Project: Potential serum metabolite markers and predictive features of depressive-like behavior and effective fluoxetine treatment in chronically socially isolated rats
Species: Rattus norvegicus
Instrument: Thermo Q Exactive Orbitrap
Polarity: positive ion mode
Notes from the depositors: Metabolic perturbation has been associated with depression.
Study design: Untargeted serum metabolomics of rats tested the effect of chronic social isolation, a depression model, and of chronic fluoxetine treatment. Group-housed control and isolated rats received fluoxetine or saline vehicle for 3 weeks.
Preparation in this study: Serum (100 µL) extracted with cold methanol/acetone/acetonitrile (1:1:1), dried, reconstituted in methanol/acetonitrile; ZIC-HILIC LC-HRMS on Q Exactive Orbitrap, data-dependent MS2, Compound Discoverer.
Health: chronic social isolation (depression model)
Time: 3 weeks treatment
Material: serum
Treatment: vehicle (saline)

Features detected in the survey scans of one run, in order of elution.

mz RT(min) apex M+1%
69.045 8.24 8.7e5 -
792.588 8.24 8.4e5 50
101.071 8.24 3.1e5 -
754.536 8.30 1.2e6 -
263.140 8.30 2.0e5 -
796.618 8.35 1.3e6 50
129.104 8.35 1.1e6 -
824.577 8.35 1.0e6 40
815.632 8.35 8.9e5 -
822.562 8.35 8.5e5 43
770.564 8.35 6.2e5 -
83.067 8.35 1.2e5 -
60.045 8.41 1.1e6 -
104.101 8.41 5.8e5 -
184.073 8.41 5.3e5 -
184.065 8.41 1.9e5 -
131.049 8.46 1.3e6 -
748.581 8.46 1.1e6 44
744.587 8.46 1.1e6 43
522.281 8.46 7.9e5 33
718.572 8.46 6.9e5 -
524.298 8.46 4.8e5 28
776.611 8.46 2.2e5 -
131.533 8.46 1.5e5 -
104.118 8.52 9.0e5 -
144.982 8.52 8.0e5 -
544.265 8.52 8.0e5 -
139.118 8.52 7.3e5 -
104.094 8.52 5.9e5 -
526.312 8.52 3.5e5 -
197.000 8.52 2.5e5 -
144.102 8.57 1.2e6 -
60.045 8.57 1.2e6 -
207.056 8.57 8.5e5 12
814.557 8.57 7.7e5 66
858.581 8.57 6.9e5 56
856.567 8.57 5.5e5 -
830.550 8.63 1.4e6 69
146.060 8.63 1.2e6 -
139.113 8.63 5.5e5 -
828.535 8.63 5.1e5 -
87.093 8.63 4.9e5 -
148.133 8.63 3.7e5 -
854.551 8.63 3.6e5 -
91.107 8.63 3.4e5 -
145.049 8.63 3.3e5 -
140.125 8.63 3.3e5 -
141.123 8.63 3.1e5 -
83.056 8.63 2.9e5 -
75.031 8.63 2.6e5 -
874.576 8.63 2.1e5 -
846.546 8.63 1.4e5 -
276.179 8.63 1.1e5 -
132.093 8.68 5.9e5 -
143.118 8.68 3.0e5 -
70.065 8.68 2.5e5 -
168.039 8.68 1.5e5 -
81.046 8.68 1.4e5 -
132.055 8.68 1.1e5 -
85.084 8.68 7.7e4 -
166.041 8.74 5.6e5 -
74.096 8.74 4.9e5 -
125.015 8.74 4.7e5 -
69.045 8.74 3.6e5 -
179.062 8.74 2.6e5 -
342.336 8.74 1.8e5 -
127.012 8.74 1.8e5 -
116.107 8.74 1.1e5 -
807.634 8.79 1.4e6 56
827.697 8.79 8.5e5 75
160.133 8.79 7.0e5 -
200.128 8.79 3.4e5 -
229.154 8.79 2.6e5 -
100.077 8.79 8.8e4 -
783.635 8.85 1.5e6 43
132.109 8.85 1.3e6 -
82.065 8.85 9.7e5 -
80.049 8.85 7.1e5 -
132.085 8.85 4.5e5 -
758.621 8.85 3.1e5 -
139.124 8.85 2.8e5 -
114.091 8.85 2.0e5 -
759.634 8.91 1.0e6 50
717.587 8.91 9.9e5 -
829.675 8.91 3.7e5 -
773.650 8.91 2.2e5 -
83.080 8.91 1.5e5 -
66.034 8.91 1.4e5 -
61.029 8.91 1.2e5 -
83.040 8.91 1.2e5 -
706.584 8.96 1.2e6 -
84.057 8.96 1.2e6 -
203.139 8.96 1.2e6 -
606.447 9.01 1.6e6 -
60.480 9.01 1.1e6 -
380.255 9.01 5.2e5 -
141.113 9.01 2.2e5 -
83.052 9.01 1.6e5 -
174.127 9.01 1.3e5 -
240.105 9.01 8.9e4 -
124.999 9.07 5.6e5 -
140.010 9.07 5.1e5 -
98.984 9.07 3.2e5 -
536.370 9.13 1.7e6 -
542.323 9.13 1.1e6 39
86.096 9.13 1.0e6 -
131.091 9.13 8.2e5 -
554.391 9.13 8.2e5 -
130.587 9.13 3.6e5 -
108.068 9.13 3.2e5 -
83.040 9.13 1.1e5 -
508.339 9.18 1.3e6 26
502.325 9.18 4.7e5 -
478.330 9.18 3.7e5 -
83.057 9.18 3.2e5 -
71.071 9.18 3.0e5 -
104.103 9.18 2.0e5 -
83.080 9.18 1.0e5 -
124.083 9.24 1.6e6 -
154.097 9.24 8.1e5 -
158.068 9.24 6.5e5 -
102.055 9.24 5.9e5 -
155.068 9.24 4.6e5 -
124.334 9.24 4.5e5 -
72.081 9.24 4.3e5 -
103.086 9.24 4.1e5 -
584.333 9.29 7.0e5 -
480.308 9.29 6.8e5 -
538.421 9.29 6.7e5 -
586.349 9.29 5.4e5 -
492.306 9.29 4.3e5 -
151.058 9.29 3.2e5 -
262.164 9.35 1.7e6 -
61.040 9.35 1.6e6 -
86.096 9.35 6.7e5 -
90.091 9.35 6.5e5 -
83.068 9.35 1.3e5 -
179.117 9.35 1.0e5 -
195.056 9.35 6.1e4 -
146.117 9.40 1.6e6 -
131.081 9.40 1.4e6 -
141.113 9.40 1.1e6 -
538.348 9.40 8.0e5 27
380.255 9.40 7.2e5 29
480.344 9.40 6.8e5 -
195.123 9.40 5.0e5 -
74.096 9.40 5.0e5 -
189.123 9.40 4.5e5 -
516.116 9.40 4.2e5 -
245.149 9.40 3.5e5 -
94.052 9.40 3.0e5 -
382.271 9.40 2.7e5 18
86.060 9.40 2.7e5 -
540.365 9.40 2.5e5 -
558.317 9.40 2.3e5 -
202.118 9.40 2.2e5 -
127.072 9.40 2.1e5 -
504.342 9.40 1.9e5 -
279.133 9.40 1.6e5 -
264.268 9.40 1.4e5 -
246.133 9.40 9.5e4 -
174.127 9.40 6.7e4 -
266.074 9.46 1.1e6 -
468.343 9.46 9.2e5 -
60.045 9.46 9.0e5 -
129.102 9.46 4.7e5 -
424.155 9.46 2.3e5 -
534.317 9.46 1.9e5 -
69.045 9.46 1.4e5 -
546.281 9.46 1.3e5 -
215.139 9.46 6.2e4 -
180.086 9.51 1.4e6 -
378.159 9.51 1.2e6 12
168.065 9.51 5.7e5 -
223.107 9.51 4.4e5 -
85.028 9.51 4.0e5 -
357.106 9.51 3.6e5 -
359.103 9.51 3.4e5 -
144.065 9.51 2.7e5 -
221.091 9.51 2.1e5 -
510.318 9.51 2.1e5 -
184.933 9.51 1.2e5 -
130.065 9.51 1.1e5 -
120.065 9.51 1.0e5 -
225.959 9.51 9.7e4 -
197.000 9.51 9.4e4 -
196.016 9.51 9.1e4 -
204.086 9.51 8.9e4 -
111.020 9.51 5.8e4 -
74.060 9.56 3.7e5 -
145.049 9.56 3.5e5 -
88.050 9.56 3.2e5 -
127.039 9.56 2.8e5 -
162.112 9.56 2.3e5 -
97.028 9.56 1.6e5 -
163.060 9.56 1.3e5 -
83.068 9.56 1.1e5 -
180.101 9.56 9.8e4 -
115.086 9.56 8.7e4 -
272.134 9.56 8.1e4 -
